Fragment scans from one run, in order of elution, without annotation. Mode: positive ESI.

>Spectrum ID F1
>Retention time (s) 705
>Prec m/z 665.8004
mass	rel. int. %
115.0709	35
117.0873	67
157.1178	23
175.1318	47
186.1216	30
214.1342	13
215.1420	20
215.1602	13
233.1712	57
244.1632	30
291.2174	23
325.1959	27
351.2216	13
365.1339	56
379.2337	13
380.2374	22
387.2273	13
389.2476	39
438.2787	25
445.2719	38
447.2961	49
466.3013	14
467.3018	25
467.8024	15
496.3206	17
503.3186	16
505.3365	52
506.3317	13
541.3998	12
563.3729	63
619.4010	18
621.4177	42
622.4246	14
663.5510	100
//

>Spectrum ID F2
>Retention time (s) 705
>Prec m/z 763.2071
mass	rel. int. %
87.0394	16
99.0759	24
115.0719	23
117.0867	64
157.1176	80
175.1291	100
185.1161	22
186.1201	32
215.1446	28
229.1521	20
233.1725	82
244.1642	21
251.1813	18
273.1882	33
291.2163	29
302.2038	22
309.2294	21
344.8922	16
389.2500	30
437.2734	17
438.2879	19
445.2350	30
447.2952	22
467.3070	27
496.3314	24
505.3349	51
506.3430	23
525.3475	17
525.8478	28
563.3693	38
621.4113	49
679.4585	43
737.5046	61
738.4982	21
760.5559	20
761.5617	32
//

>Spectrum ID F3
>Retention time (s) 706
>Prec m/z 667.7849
mass	rel. int. %
115.0702	12
117.0868	37
157.1210	16
175.1306	43
186.1196	31
197.1112	14
226.9504	12
233.1742	46
261.1034	13
273.1843	19
291.2126	16
302.2066	18
325.1968	43
331.2072	15
365.1338	66
366.1412	15
387.2308	17
389.2516	31
409.2603	21
438.2924	20
445.2763	17
447.2932	41
448.2989	15
467.3101	15
487.3190	12
496.3285	22
503.3159	13
505.3331	42
525.3571	12
561.3590	13
563.3755	30
621.4268	29
622.4136	17
664.5502	26
665.5604	42
667.7865	100
//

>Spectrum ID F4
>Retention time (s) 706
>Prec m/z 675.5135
mass	rel. int. %
99.0398	3
124.1165	3
125.0918	3
137.0896	3
145.0996	3
158.9634	4
159.1125	3
161.1255	4
181.1255	3
226.9514	4
227.1987	8
255.2247	3
263.2444	3
283.2607	15
284.2536	4
309.2823	7
311.3005	4
325.2757	8
327.2279	5
327.3572	4
337.1025	49
345.1909	5
365.1337	100
366.1379	6
387.2454	3
389.2343	16
395.1822	3
395.2480	4
433.2517	6
563.3784	9
609.4813	7
611.5035	3
672.5076	3
672.5580	4
673.4930	12
675.5170	41
//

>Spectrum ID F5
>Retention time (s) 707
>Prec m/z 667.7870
mass	rel. int. %
115.0724	16
117.0873	28
157.1172	16
175.1294	29
186.1216	23
215.1435	26
233.1721	43
273.1882	20
313.1995	22
325.1970	43
331.2074	27
365.1338	41
366.1392	22
371.2342	14
380.2458	15
385.2338	23
389.2445	38
409.2659	34
409.7607	15
429.2783	14
438.2878	37
447.2869	47
448.2944	16
466.3053	15
467.3138	14
496.3242	21
503.3182	17
505.3346	40
506.3361	14
563.3752	21
564.3765	17
621.4153	21
622.4207	18
664.5536	21
665.5603	29
667.7853	100
//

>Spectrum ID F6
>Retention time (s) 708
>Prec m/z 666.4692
mass	rel. int. %
115.0713	44
117.0874	77
157.1215	44
175.1282	100
185.1146	19
186.1206	62
197.1109	18
215.1438	40
233.1713	63
244.1644	35
273.1817	37
291.2188	24
302.2054	32
313.1940	37
325.1976	24
365.1341	44
371.2364	26
380.2446	43
387.2419	19
389.2506	73
409.2642	39
409.7649	20
438.2921	22
445.2743	43
447.2913	95
467.3053	46
503.3171	27
505.3326	78
506.3341	19
554.3687	24
561.3587	17
563.3725	75
621.4191	62
622.4277	18
663.5540	86
664.5591	51
//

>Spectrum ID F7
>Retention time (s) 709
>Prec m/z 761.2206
mass	rel. int. %
99.0762	24
115.0710	17
117.0870	81
157.1192	64
175.1298	94
186.1199	54
215.1417	29
215.1608	22
233.1711	100
234.1742	19
251.1857	16
273.1901	33
291.2185	51
302.2053	29
331.2118	18
342.2177	16
389.2463	36
398.2668	17
409.2666	27
429.2791	17
438.2831	22
438.7866	20
445.2895	23
447.2965	39
448.2975	16
467.8203	22
496.3252	24
505.3335	43
524.3403	17
525.8495	19
563.3840	39
621.4175	26
679.4570	46
737.5005	31
738.5049	16
759.5767	19
//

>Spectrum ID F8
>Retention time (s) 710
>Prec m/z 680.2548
mass	rel. int. %
227.1931	4
243.1014	2
283.2614	10
284.2669	6
337.1013	38
338.1039	16
365.1340	100
366.1364	23
367.1364	4
676.5267	2
677.5363	2
//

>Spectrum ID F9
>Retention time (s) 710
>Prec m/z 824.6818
mass	rel. int. %
145.1015	4
149.0548	5
162.1306	4
167.9754	4
169.0850	4
173.1814	6
184.0720	3
187.1438	5
209.1156	6
217.1550	5
221.1371	8
227.2367	4
255.2295	100
256.2338	20
283.2606	6
299.2589	5
309.2747	4
319.2297	4
337.1092	12
341.2933	4
353.3086	4
380.2421	6
389.2455	3
511.4205	8
565.4274	5
653.4840	3
735.5050	4
803.2391	3
808.6639	5
820.6287	4
821.6511	6
822.2383	9
822.5687	7
822.6549	6
822.8972	5
824.6758	20
//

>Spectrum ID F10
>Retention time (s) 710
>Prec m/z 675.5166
mass	rel. int. %
121.0985	2
161.1284	3
174.1406	3
213.1614	3
226.9579	4
227.1977	6
228.1996	4
233.1707	3
263.1250	3
274.2176	2
283.2607	24
307.2722	4
311.2986	4
325.2645	5
327.2222	6
328.2238	2
337.1017	39
350.3453	2
359.2193	4
361.2303	4
365.1348	100
366.1331	9
367.2147	4
377.2292	3
387.2389	3
388.2488	3
389.2290	6
389.2726	2
393.2229	3
563.3917	10
564.3863	3
609.4756	8
609.6877	2
611.4912	3
673.4995	16
675.5154	38
//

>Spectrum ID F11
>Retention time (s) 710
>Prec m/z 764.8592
mass	rel. int. %
117.0855	38
157.1182	34
175.1298	71
186.1206	31
197.1076	22
215.1478	34
233.1721	55
234.1751	20
244.1562	25
267.1773	24
302.2050	23
380.2400	47
389.2538	27
389.2943	20
409.2614	38
438.2802	26
447.2908	40
456.3005	21
467.2933	28
505.3408	27
506.3367	26
525.8517	26
554.3724	23
563.3680	40
564.3802	20
583.8895	27
621.4196	32
622.4208	20
679.4528	37
680.4713	32
737.5065	55
738.5021	28
761.5495	21
762.6470	24
764.8572	100
//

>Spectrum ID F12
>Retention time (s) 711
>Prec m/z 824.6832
mass	rel. int. %
99.0699	5
109.0968	6
117.0855	8
119.0883	5
123.0867	4
147.1150	4
154.0964	5
177.1060	11
183.2090	7
205.1586	5
227.2508	5
233.0231	4
255.2298	100
256.2339	21
258.2530	5
273.1781	4
283.2568	5
293.1917	4
333.2854	4
337.1014	11
367.2658	5
388.7443	4
413.2797	5
438.7886	4
469.3234	6
489.4102	5
495.8125	5
543.3116	6
583.9152	5
754.5526	5
806.8771	4
821.6115	5
821.6656	4
822.2293	7
822.6747	5
824.6860	35
//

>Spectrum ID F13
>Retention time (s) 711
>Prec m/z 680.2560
mass	rel. int. %
283.2598	13
284.2637	3
327.2239	5
337.1028	41
338.1057	9
365.1338	100
366.1380	24
367.1426	6
676.5220	2
//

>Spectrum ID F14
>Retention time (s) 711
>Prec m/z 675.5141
mass	rel. int. %
125.1249	3
127.0721	2
133.0764	2
133.1021	3
141.0876	2
179.1724	2
195.1232	3
226.9499	5
227.1946	6
264.1276	2
283.2610	22
284.2695	5
307.2625	5
308.2681	2
325.2766	2
327.2268	7
333.1352	2
337.1022	30
359.2179	2
361.2270	3
362.2010	2
365.1331	100
387.2443	2
388.2688	2
390.2260	3
403.2278	3
434.2613	2
609.4811	5
610.5006	3
657.4545	3
672.4986	3
672.7811	2
673.4387	4
673.4979	12
675.5167	37
//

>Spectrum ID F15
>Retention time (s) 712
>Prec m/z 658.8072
mass	rel. int. %
99.0777	14
115.0717	49
117.0878	52
157.1213	38
175.1299	37
204.1498	15
215.1409	19
233.1708	69
251.1817	14
291.2143	17
292.2205	13
309.2771	100
310.2738	25
311.2950	19
331.2108	16
340.7489	10
367.2643	24
371.2413	10
389.2464	16
395.3637	10
407.2933	15
425.3132	14
438.2975	14
445.2765	13
447.2889	51
448.2951	12
467.8070	15
505.3279	34
511.4187	13
561.3107	13
563.3729	22
616.4598	13
621.4082	18
622.4235	14
655.5257	13
656.5317	15
//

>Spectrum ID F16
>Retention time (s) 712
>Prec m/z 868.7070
mass	rel. int. %
93.0665	3
101.0549	3
117.0837	3
133.0818	11
158.9568	4
183.2029	6
197.1867	3
239.1478	4
255.2271	100
255.3139	3
256.2336	15
274.2679	3
283.2582	3
291.1648	3
297.1280	4
328.2260	4
365.1436	3
375.3282	3
389.3159	4
486.3177	3
511.4103	4
512.3896	4
517.3691	3
532.4311	3
538.4230	4
581.4432	3
609.4863	4
611.4088	4
612.4461	3
650.5045	3
802.4376	3
851.6807	3
865.6736	4
866.6210	7
866.6820	5
868.7074	21
//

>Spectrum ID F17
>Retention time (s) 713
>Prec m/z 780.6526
mass	rel. int. %
124.0852	5
127.1423	4
133.0839	5
143.0081	4
150.0930	3
177.1147	4
187.1033	4
205.1142	4
208.1023	4
214.1546	3
221.1313	4
233.1658	4
238.1116	3
247.1347	3
255.2289	100
256.2339	18
271.2626	3
299.2575	6
301.2645	3
306.2489	5
327.2111	4
337.0939	4
342.3058	4
375.1040	3
395.3723	5
407.2507	4
416.2396	3
495.2974	4
509.3586	4
520.3099	3
641.4213	3
692.1378	3
735.4955	3
777.5891	7
778.5995	5
780.6532	8
//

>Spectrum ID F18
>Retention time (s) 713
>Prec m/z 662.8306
mass	rel. int. %
108.0824	13
115.0706	20
117.0873	100
137.1023	21
157.1186	25
159.1346	15
175.1292	78
186.1201	29
206.1394	13
215.1403	38
233.1710	79
234.1758	16
244.1616	29
273.1844	31
291.2131	38
302.2016	14
313.1953	20
331.2077	18
351.2267	13
380.2423	21
389.2467	51
390.2550	17
409.2621	26
425.3067	15
438.2823	22
447.2900	78
448.2937	19
467.3060	17
496.3282	18
505.3337	57
506.3339	23
563.3743	48
564.3777	20
619.3988	16
621.4182	53
622.4175	15
//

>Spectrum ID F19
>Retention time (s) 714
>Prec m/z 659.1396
mass	rel. int. %
115.0713	15
117.0865	29
118.0906	12
133.0808	17
157.1183	28
175.1292	71
193.1456	10
195.1439	12
215.1580	12
233.1730	100
251.1796	10
291.2089	12
302.2065	8
309.2222	10
309.2755	79
310.2762	16
311.2942	22
331.2100	8
349.2555	17
367.2627	13
389.2542	21
407.2975	8
425.3015	10
438.2892	8
447.2853	31
465.3405	15
503.3130	15
505.3264	27
511.4076	11
541.3909	8
563.3726	14
564.3829	14
621.4166	13
622.4210	11
655.5198	19
657.4995	37
//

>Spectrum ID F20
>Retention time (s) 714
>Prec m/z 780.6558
mass	rel. int. %
89.0609	5
99.0734	4
110.1219	5
113.1281	4
121.0995	6
133.0799	5
149.1724	4
158.9611	4
159.1141	4
169.0822	4
181.1231	4
211.2022	5
218.1558	4
255.2285	100
256.2308	19
297.2719	13
299.2650	8
327.2404	5
334.0424	4
335.9846	5
347.2134	5
378.7782	3
417.3273	4
438.7898	5
468.3012	3
472.2688	4
500.4545	6
584.5588	4
585.4553	4
591.5211	4
609.4354	4
634.4901	4
708.5313	4
764.5092	4
777.5601	3
780.6487	15
//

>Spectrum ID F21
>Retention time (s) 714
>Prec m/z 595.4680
mass	rel. int. %
95.0814	6
109.0929	6
137.0890	9
140.0762	5
152.1194	8
163.9905	8
165.0888	9
185.1287	5
197.9209	5
215.1758	6
247.1672	5
270.1496	9
279.1580	7
279.1981	5
289.2448	7
295.1325	5
310.2898	5
311.1939	57
312.2046	10
337.2168	6
343.2127	7
351.2492	8
365.1398	7
443.3205	8
593.5098	100
595.4729	63
//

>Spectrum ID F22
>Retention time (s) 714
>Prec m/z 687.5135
mass	rel. int. %
122.1050	6
133.0939	8
204.2472	6
209.1300	6
227.1562	7
248.1527	6
264.2632	7
283.2720	6
296.2507	7
301.1914	5
307.2594	6
341.0260	6
366.1347	7
379.2356	6
387.2459	6
389.2230	13
391.2401	11
401.2269	30
403.2406	100
404.2518	20
405.2466	8
452.2620	7
505.3376	7
577.3712	6
647.5027	7
648.6193	7
667.4450	13
667.7847	25
668.4698	14
668.6437	8
683.5458	8
684.5427	31
685.4483	6
685.4971	18
685.5460	20
687.5204	77
//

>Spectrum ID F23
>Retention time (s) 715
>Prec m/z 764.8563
mass	rel. int. %
99.0744	22
117.0862	41
157.1216	36
175.1286	81
186.1189	63
215.1425	43
228.8141	22
233.1748	53
247.8233	39
273.1817	50
286.8604	23
331.2052	24
380.2389	32
389.2423	74
409.2607	50
429.2787	43
438.7897	36
445.2845	22
447.2903	64
448.2950	30
467.3032	51
467.8098	37
496.3302	32
505.3507	30
554.3676	23
554.8694	50
563.3714	53
621.4120	55
641.4373	23
670.4529	30
679.4607	73
737.5051	90
738.5081	26
761.5769	54
762.5660	24
764.8538	100
//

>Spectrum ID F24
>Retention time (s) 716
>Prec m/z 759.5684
mass	rel. int. %
87.0416	15
115.0712	29
117.0871	64
157.0962	12
157.1188	48
159.1318	16
175.1292	85
186.1190	37
204.1520	19
215.1400	22
215.1610	23
233.1706	100
244.1662	14
273.1842	37
289.1981	13
291.2202	17
331.2307	20
349.2611	18
380.2462	14
389.2486	36
409.2630	13
445.2328	17
447.2968	38
467.3029	23
467.8080	12
496.3293	17
505.3344	42
541.4064	13
563.3832	31
621.4177	15
679.4677	37
680.4675	15
737.5058	39
739.5110	15
757.5670	25
759.5686	13
//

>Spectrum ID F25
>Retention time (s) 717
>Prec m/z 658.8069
mass	rel. int. %
108.0781	28
115.0706	28
117.0874	94
133.0835	15
157.1201	44
166.1237	17
175.1307	100
195.1444	17
197.1178	21
215.1619	15
233.1713	87
255.1568	19
291.2177	43
309.2755	79
331.2098	17
349.2575	24
351.2304	16
371.2447	18
373.2373	16
380.2421	19
380.7450	16
389.2437	20
407.2983	26
409.2772	16
425.3063	22
447.2920	29
448.2905	17
483.3452	28
505.3361	54
506.3389	16
541.3936	15
563.3654	37
564.3801	23
621.4059	25
622.4150	18
656.5093	23
//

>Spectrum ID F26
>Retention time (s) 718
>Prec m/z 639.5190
mass	rel. int. %
109.0589	4
111.0748	4
113.0914	5
135.1129	4
158.9721	4
162.0416	5
165.1308	5
205.1041	7
223.0997	4
225.1131	4
231.2018	6
234.1817	4
237.1002	5
239.1578	5
241.2428	4
261.2151	5
283.2597	7
284.2624	7
309.2741	4
311.2988	4
317.1697	9
325.1945	56
326.1983	11
329.2108	5
337.0597	4
337.1023	91
337.1804	5
338.1013	9
365.1288	6
389.1751	4
389.2451	4
636.5181	7
637.4513	8
637.5399	83
637.6269	5
639.5199	100
//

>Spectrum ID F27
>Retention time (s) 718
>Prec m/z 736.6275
mass	rel. int. %
85.0903	6
95.0840	6
101.0563	7
133.0806	6
161.1131	8
175.0959	7
190.0199	6
197.1859	6
223.1413	6
226.9429	6
230.9851	6
239.1282	6
253.1281	6
255.2301	100
256.2316	36
283.2812	6
284.2750	5
295.2416	5
297.2801	7
303.2341	6
309.2723	6
328.2022	8
337.0972	11
339.3150	7
385.2316	7
411.3656	7
423.2535	8
453.2508	5
453.2924	8
499.4294	6
609.4756	8
667.8194	6
733.5905	7
734.6058	7
734.8018	6
736.6277	12
//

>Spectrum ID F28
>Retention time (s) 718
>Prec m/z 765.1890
mass	rel. int. %
99.0761	49
115.0711	35
117.0857	50
157.1030	32
157.1190	29
175.1277	32
186.1210	28
215.1461	47
233.1701	54
244.1625	30
273.1838	28
291.2141	40
313.1931	30
380.2460	39
409.2645	100
429.2864	37
445.2810	25
447.2974	41
467.3056	53
467.8063	36
496.3321	49
496.8351	30
505.3282	60
516.3491	27
525.3494	34
563.3798	38
583.3805	28
612.4195	25
621.4150	51
679.4571	65
737.5018	62
738.5072	44
762.6393	30
762.8675	35
763.5714	34
765.1978	52
//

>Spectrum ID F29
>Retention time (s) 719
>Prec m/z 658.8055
mass	rel. int. %
99.0779	11
108.0792	19
115.0701	42
117.0873	55
118.0922	23
137.1015	13
157.1001	22
175.1281	56
186.1200	14
197.1182	11
204.1505	11
233.1705	66
234.1730	15
255.1525	11
291.2185	32
309.2745	100
310.2797	12
314.1954	11
331.2077	14
331.2254	15
349.2494	17
360.2428	11
367.2712	11
389.2448	38
425.3054	28
429.2845	15
438.2847	14
447.2871	41
448.2967	17
467.8086	14
483.3546	19
505.3292	35
541.3881	12
545.3632	12
621.4143	38
622.4265	26
//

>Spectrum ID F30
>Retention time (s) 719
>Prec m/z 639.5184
mass	rel. int. %
109.0605	4
121.0539	6
125.0890	4
130.1512	4
147.0023	5
167.1021	9
179.1377	6
190.0251	4
195.0973	5
221.1490	4
226.9465	13
233.0705	4
259.1356	3
277.2253	4
283.2811	4
310.2754	4
325.1950	72
326.1910	5
329.2099	5
337.1011	46
338.1107	8
339.1083	4
357.1984	4
357.2331	5
365.1346	8
366.1321	4
473.3653	4
554.8707	5
561.3878	5
635.5307	8
636.2883	4
637.2674	4
637.4423	6
637.5339	87
637.6176	3
639.5190	100
//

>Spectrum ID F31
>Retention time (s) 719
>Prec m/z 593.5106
mass	rel. int. %
120.9833	5
140.1104	6
143.0812	5
147.1167	5
157.0950	5
175.1262	5
177.1150	6
227.1954	7
228.1866	6
240.0796	3
242.2205	4
247.2400	5
255.2267	4
283.2657	4
284.2709	7
285.2765	4
307.2669	3
311.1907	9
312.2006	5
313.2188	4
327.2983	3
337.1019	9
338.1021	6
365.1452	3
396.3682	3
431.3104	5
454.3651	3
590.3966	4
591.4758	11
591.5333	5
593.5063	100
//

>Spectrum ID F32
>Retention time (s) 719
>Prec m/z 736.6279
mass	rel. int. %
93.0664	4
100.0771	3
112.1249	4
133.0823	4
157.1205	3
161.1182	4
173.1274	3
184.0799	4
205.0704	3
205.1427	4
226.9489	7
228.9580	4
233.1720	7
234.1757	3
235.1691	5
255.2285	100
256.2305	11
283.2633	6
333.2809	4
334.1125	3
345.2089	3
409.3856	3
453.2945	11
479.3453	4
481.3389	4
595.4581	4
605.4506	4
667.4466	4
667.7876	4
711.8052	4
719.5804	3
733.4525	5
733.6279	3
734.5947	7
734.6459	5
736.6345	7
//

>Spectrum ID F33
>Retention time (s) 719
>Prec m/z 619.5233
mass	rel. int. %
93.0662	6
104.0016	5
119.0822	8
121.0953	7
127.1455	6
133.0966	5
148.1189	5
151.0919	7
179.1757	5
183.1024	7
199.1572	6
215.1396	6
215.1712	6
217.1335	7
245.2040	5
269.2414	5
275.1605	11
282.0533	5
285.2529	6
290.1571	5
298.2565	5
305.1724	7
310.2799	10
311.2865	16
312.2825	6
319.1821	8
333.2035	72
334.2044	7
335.2090	6
337.1026	6
347.2124	5
365.1337	11
483.3126	7
617.4644	20
617.6419	5
619.5209	100
//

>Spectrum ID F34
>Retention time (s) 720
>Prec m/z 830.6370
mass	rel. int. %
145.0998	9
148.1244	13
157.1235	10
163.0632	12
172.0997	11
175.1483	11
177.1173	11
184.0750	11
255.2280	8
281.2535	8
283.1615	8
299.0009	8
307.2630	12
337.1000	11
346.9160	8
349.1862	10
352.3020	8
375.1977	8
383.2209	10
439.3656	9
448.3707	10
474.3373	8
477.3437	8
489.0211	8
533.4221	8
545.3893	13
547.4221	11
549.4229	12
667.7931	9
670.5920	10
764.0001	8
768.5901	8
827.5898	19
827.6931	10
828.6183	29
830.6342	100
//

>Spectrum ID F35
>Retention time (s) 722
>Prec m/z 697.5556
mass	rel. int. %
121.0977	11
127.1076	7
171.1157	8
189.1498	5
212.1495	5
257.0356	4
271.1440	5
279.1484	7
300.8978	4
320.2018	5
331.1906	6
337.1038	7
361.1942	5
377.8982	7
383.2234	6
383.2706	5
385.1931	6
386.2347	6
389.2261	5
407.2797	10
413.2859	6
423.2664	4
439.3184	9
447.2996	5
449.3098	5
484.3327	5
493.4305	5
664.6224	5
672.4413	6
672.7773	6
675.4329	6
694.5599	5
695.4350	6
695.5364	11
695.6030	9
697.5602	100
//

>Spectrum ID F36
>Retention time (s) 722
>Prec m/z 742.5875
mass	rel. int. %
81.0645	8
117.0869	9
133.0841	8
139.0723	8
147.1126	14
161.1291	7
162.1323	10
163.1068	7
184.0759	23
203.1776	8
243.2149	9
256.2023	9
258.2289	9
263.1180	8
291.2240	9
295.2148	9
309.1665	7
327.2230	7
337.1063	7
338.1006	8
340.2226	8
387.2217	8
403.2253	7
415.3225	10
417.2306	8
423.0594	8
427.2367	8
438.7991	8
458.2504	8
605.4565	9
641.4953	8
683.4919	9
739.5665	14
740.5717	16
740.6334	11
742.5823	100
//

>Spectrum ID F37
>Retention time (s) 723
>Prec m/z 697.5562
mass	rel. int. %
100.0349	10
121.0598	9
133.0648	8
177.1219	9
227.1621	8
249.1353	8
256.2452	8
257.2331	8
283.2563	17
287.1382	9
297.2717	9
305.0927	8
309.2698	9
341.3232	9
344.1526	8
365.1955	8
367.2797	9
383.2185	10
387.2508	11
411.2474	27
413.2639	20
414.2530	9
437.3333	10
441.3099	16
510.3869	9
598.3966	9
631.4154	9
664.4863	9
665.9409	10
667.4571	8
679.6583	10
694.4945	9
695.5264	25
695.5867	12
695.9842	8
697.5535	100
//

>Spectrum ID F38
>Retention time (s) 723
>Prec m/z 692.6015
mass	rel. int. %
90.0598	8
123.1143	6
167.1091	7
176.0782	8
177.1034	7
215.1427	7
226.9492	8
231.1743	7
237.1486	7
255.2289	100
256.2315	22
267.1609	10
283.2593	13
292.2325	7
293.2324	9
309.2857	7
325.2153	7
353.1818	6
353.3933	6
355.3008	6
383.2088	6
387.3093	8
391.2930	6
404.2468	9
419.2708	6
437.3427	14
438.7876	6
461.2859	9
505.3580	7
538.4346	8
603.4308	7
650.4708	6
667.4473	34
667.7861	52
668.1062	16
689.5057	7
//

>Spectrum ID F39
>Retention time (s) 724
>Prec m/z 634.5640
mass	rel. int. %
95.0822	5
125.0539	4
147.1121	4
149.1264	8
153.1128	5
158.9596	6
167.1756	5
175.1037	5
177.1155	5
177.1560	5
221.1487	5
226.9572	6
227.1970	8
233.0794	5
247.2328	9
254.0490	4
255.2263	6
261.1032	5
265.2520	6
283.2614	100
284.2630	21
285.2671	15
291.2038	4
319.1888	24
320.1866	11
321.2006	7
322.1886	5
337.1001	8
348.2238	6
351.1904	6
351.2247	6
362.9434	5
367.1362	4
379.2596	9
631.5086	16
632.4982	21
//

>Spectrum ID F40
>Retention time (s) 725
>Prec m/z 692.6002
mass	rel. int. %
89.0516	4
115.0743	4
120.0911	4
147.1115	3
161.1305	4
169.0833	4
179.1044	4
211.2111	5
226.9445	4
236.1638	3
255.2277	100
256.2357	8
297.2830	4
309.2724	8
340.3155	4
347.1865	3
403.2434	4
405.2510	5
406.3590	4
409.2636	7
409.3387	4
411.2430	7
429.2752	4
449.3503	4
563.3810	5
613.4571	5
625.3884	4
625.4702	4
649.9485	4
667.4510	16
667.7856	22
668.1301	4
668.4616	10
668.8301	5
689.5104	9
690.5726	9
//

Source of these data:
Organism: Homo sapiens
MS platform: maXis
Study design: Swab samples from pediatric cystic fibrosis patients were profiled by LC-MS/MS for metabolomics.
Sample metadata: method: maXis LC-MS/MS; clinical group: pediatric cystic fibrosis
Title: Pediatric CF samples
